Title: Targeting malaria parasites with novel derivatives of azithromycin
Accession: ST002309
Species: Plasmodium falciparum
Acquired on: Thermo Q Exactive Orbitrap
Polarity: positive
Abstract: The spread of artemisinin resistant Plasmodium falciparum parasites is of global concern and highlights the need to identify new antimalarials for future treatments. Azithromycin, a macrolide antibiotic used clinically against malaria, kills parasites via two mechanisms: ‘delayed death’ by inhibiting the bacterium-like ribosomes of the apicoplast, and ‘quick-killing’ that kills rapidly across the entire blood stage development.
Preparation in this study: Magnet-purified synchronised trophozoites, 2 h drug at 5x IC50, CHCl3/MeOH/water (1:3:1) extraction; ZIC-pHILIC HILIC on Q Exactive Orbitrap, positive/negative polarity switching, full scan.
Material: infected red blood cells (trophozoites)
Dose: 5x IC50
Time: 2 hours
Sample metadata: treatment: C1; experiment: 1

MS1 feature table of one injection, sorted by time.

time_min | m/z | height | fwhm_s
3.44 | 193.095 | 6.8e4 | 5
3.44 | 877.476 | 3.7e4 | 6
3.44 | 241.154 | 3.3e4 | 75
3.46 | 815.480 | 4.8e4 | 5
3.46 | 841.494 | 4.7e4 | 6
3.47 | 475.325 | 1.4e5 | 129
3.47 | 791.482 | 1.0e5 | 4
3.47 | 87.839 | 9.8e4 | 4
3.47 | 239.127 | 4.9e4 | 111
3.47 | 850.781 | 4.2e4 | 21
3.47 | 904.826 | 4.0e4 | 4
3.47 | 878.811 | 3.9e4 | 12
3.47 | 228.123 | 3.6e4 | 10
3.47 | 843.511 | 3.6e4 | 5
3.47 | 90.506 | 2.6e4 | 3
3.49 | 819.511 | 2.1e5 | 13
3.49 | 821.528 | 1.7e5 | 10
3.49 | 817.496 | 9.8e4 | 9
3.49 | 87.614 | 8.5e4 | 11
3.49 | 856.507 | 3.6e4 | 4
3.51 | 770.503 | 1.8e5 | 12
3.51 | 88.287 | 1.2e5 | 6
3.51 | 87.727 | 6.7e4 | 4
3.51 | 88.398 | 3.1e4 | 4
3.52 | 239.139 | 1.1e5 | 18
3.52 | 87.951 | 1.0e5 | 4
3.52 | 90.282 | 8.7e4 | 4
3.52 | 88.061 | 6.8e4 | 10
3.52 | 1026.767 | 5.5e4 | 4
3.52 | 1029.789 | 5.2e4 | 8
3.52 | 85.723 | 4.7e4 | 6
3.52 | 90.393 | 4.7e4 | 7
3.52 | 90.617 | 3.1e4 | 5
3.52 | 88.614 | 3.1e4 | 10
3.54 | 820.515 | 1.7e5 | 8
3.54 | 822.531 | 1.1e5 | 8
3.54 | 90.730 | 6.8e4 | 7
3.54 | 563.503 | 6.6e4 | 8
3.54 | 876.799 | 6.5e4 | 10
3.54 | 629.547 | 6.2e4 | 8
3.55 | 85.284 | 1.8e5 | 6
3.55 | 85.060 | 8.8e4 | 6
3.55 | 623.504 | 8.2e4 | 4
3.55 | 589.518 | 7.4e4 | 9
3.55 | 92.948 | 3.0e4 | 8
3.57 | 549.488 | 1.2e5 | 12
3.57 | 597.487 | 1.1e5 | 8
3.57 | 1030.799 | 9.6e4 | 8
3.57 | 85.396 | 4.8e4 | 8
3.57 | 90.618 | 3.9e4 | 6
3.57 | 90.057 | 2.8e4 | 8
3.58 | 87.951 | 1.7e5 | 7
3.58 | 88.287 | 1.5e5 | 6
3.58 | 1028.784 | 1.2e5 | 8
3.58 | 745.499 | 9.3e4 | 7
3.58 | 825.557 | 9.2e4 | 7
3.58 | 826.559 | 7.9e4 | 8
3.58 | 791.495 | 7.5e4 | 6
3.58 | 198.141 | 2.9e4 | 7
3.58 | 93.397 | 2.5e4 | 7
3.60 | 781.577 | 1.9e5 | 8
3.60 | 627.530 | 1.8e5 | 11
3.60 | 802.558 | 1.6e5 | 7
3.60 | 573.487 | 1.4e5 | 11
3.60 | 90.506 | 1.4e5 | 7
3.60 | 883.607 | 1.3e5 | 7
3.60 | 87.392 | 1.2e5 | 8
3.60 | 591.533 | 1.1e5 | 8
3.60 | 879.576 | 1.1e5 | 6
3.60 | 824.544 | 9.2e4 | 6
3.60 | 860.538 | 8.0e4 | 8
3.60 | 87.168 | 3.7e4 | 6
3.61 | 854.573 | 2.2e5 | 8
3.61 | 90.282 | 1.9e5 | 10
3.61 | 87.727 | 1.6e5 | 10
3.61 | 691.508 | 1.2e5 | 7
3.61 | 858.520 | 1.1e5 | 4
3.61 | 90.394 | 9.8e4 | 7
3.61 | 85.060 | 9.4e4 | 4
3.61 | 92.949 | 5.9e4 | 6
3.61 | 88.399 | 4.2e4 | 6
3.61 | 93.173 | 3.9e4 | 9
3.63 | 902.573 | 1.9e5 | 7
3.63 | 852.556 | 1.6e5 | 6
3.63 | 930.605 | 1.2e5 | 6
3.63 | 90.058 | 1.1e5 | 8
3.63 | 90.170 | 4.0e4 | 6
3.65 | 779.564 | 2.0e5 | 12
3.65 | 906.600 | 1.0e5 | 6
3.66 | 643.528 | 1.9e5 | 9
3.66 | 622.539 | 1.5e5 | 6
3.66 | 832.507 | 1.4e5 | 12
3.66 | 538.520 | 1.4e5 | 6
3.68 | 87.735 | 1.8e5 | 3
3.68 | 676.550 | 1.6e5 | 6
3.68 | 606.508 | 1.5e5 | 6
3.68 | 337.273 | 1.5e5 | 6
3.68 | 642.434 | 1.4e5 | 6
3.68 | 626.523 | 1.3e5 | 11
3.68 | 652.542 | 1.3e5 | 6
